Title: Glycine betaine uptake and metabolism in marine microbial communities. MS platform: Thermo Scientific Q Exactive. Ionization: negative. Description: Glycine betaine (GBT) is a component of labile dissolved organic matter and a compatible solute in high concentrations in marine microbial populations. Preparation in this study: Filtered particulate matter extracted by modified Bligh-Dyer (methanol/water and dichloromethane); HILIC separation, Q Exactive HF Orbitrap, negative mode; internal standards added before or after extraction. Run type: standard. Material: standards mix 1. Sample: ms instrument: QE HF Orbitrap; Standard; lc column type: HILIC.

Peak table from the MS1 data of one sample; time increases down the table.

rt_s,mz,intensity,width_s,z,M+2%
237,156.0294,1.5e5,28,-,-
237,143.9148,1.4e5,23,-,-
238,110.9747,4.2e5,16,-,-
238,92.0494,8.9e4,10,-,-
239,61.0272,3.1e5,28,-,-
239,138.0188,1.1e5,8,-,-
240,132.0558,4.9e5,6,-,-
240,120.0557,4.4e5,7,-,-
240,130.0401,4.2e5,9,-,-
240,121.0509,2.3e5,23,-,-
242,228.0554,1.9e5,6,-,-
243,60.9668,6.1e5,11,-,-
243,123.9011,1.7e5,118,-,-
244,166.0480,1.9e5,18,-,-
244,215.0739,1.5e5,14,-,-
245,82.9530,2.3e5,13,-,-
245,103.9979,1.0e5,10,-,-
246,61.0100,1.8e5,8,-,-
246,60.9570,2.9e5,17,-,-
246,63.9995,1.5e5,33,-,-
247,80.0106,2.1e5,178,-,-
248,60.9671,5.9e5,8,-,-
248,228.0574,1.7e5,7,-,-
248,96.0080,1.1e5,8,-,-
249,74.0235,2.7e5,40,-,-
249,239.1399,1.1e5,9,-,-
250,60.8696,6.6e5,19,-,-
250,61.0172,5.1e5,17,-,-
250,93.0447,1.3e5,12,-,-
251,137.0347,2.0e5,28,-,-
251,150.0665,1.2e5,12,-,-
253,122.9666,1.6e5,16,-,-
255,61.0031,4.3e5,13,-,-
255,129.0547,1.3e5,7,-,-
256,132.0558,6.7e5,5,-,-
256,120.0557,5.2e5,6,-,-
256,121.0509,3.8e5,4,-,-
256,171.0667,2.5e5,14,-,-
256,159.0666,2.3e5,7,-,-
256,163.0617,1.8e5,9,-,-
257,184.0069,9.1e4,7,-,-
258,61.0098,1.6e5,8,-,-
258,60.9734,1.5e5,8,-,-
259,336.3278,1.8e5,14,-,-
259,213.0732,1.5e5,25,-,-
260,61.0270,3.1e5,26,-,-
262,61.0275,2.4e5,7,-,-
262,91.0290,5.2e5,4,-,-
262,145.0510,4.8e5,5,-,-
262,125.0346,1.7e5,32,-,-
263,184.9374,2.0e5,41,-,-
264,246.9299,1.9e5,40,-,-
264,269.2493,8.4e4,9,-,-
265,61.0054,2.1e5,20,-,-
265,239.1400,1.2e5,12,-,-
268,228.9318,2.0e5,26,-,-
268,87.0076,2.0e5,28,-,-
268,184.0067,1.0e5,12,-,-
269,228.0509,2.6e5,35,-,-
269,140.9647,1.9e5,34,-,-
269,61.0076,1.8e5,19,-,-
269,129.0547,9.3e4,4,-,-
270,281.2485,1.0e5,12,-,-
271,133.0510,4.3e5,7,-,-
271,61.0266,2.6e5,7,-,-
271,157.0511,2.0e5,7,-,-
271,214.0804,1.5e5,74,-,-
271,111.0189,1.1e5,8,-,-
272,121.0509,6.2e5,6,-,-
272,163.0617,6.1e5,5,-,-
272,92.0242,6.0e5,5,-,-
272,134.0350,5.5e5,4,-,-
272,120.0557,5.4e5,8,-,-
272,81.0446,4.9e5,6,-,-
272,105.0447,4.7e5,5,-,-
272,136.0507,4.7e5,8,-,-
272,123.0554,4.5e5,5,-,-
272,171.0669,4.3e5,4,-,-
272,148.0507,4.2e5,7,-,-
272,159.0669,4.2e5,5,-,-
272,68.0130,4.0e5,14,-,-
272,130.0401,4.0e5,6,-,-
272,65.0134,3.9e5,7,-,-
272,150.0665,3.8e5,8,-,-
272,82.0287,3.8e5,8,-,-
272,118.0400,3.3e5,7,-,-
272,147.0667,3.2e5,8,-,-
272,111.0553,3.1e5,8,-,-
272,131.0353,3.0e5,7,-,-
272,162.0665,2.7e5,7,-,-
272,173.0824,2.3e5,8,-,-
272,95.0240,2.1e5,7,-,-
272,122.9665,1.5e5,9,-,-
272,228.0700,1.4e5,6,-,-
272,138.0187,1.2e5,43,-,-
273,60.7634,1.2e5,7,-,-
273,312.9019,8.2e4,6,-,-
274,188.9389,2.0e5,13,-,-
275,188.9049,2.8e5,12,-,-
275,443.6439,1.4e5,5,-,-
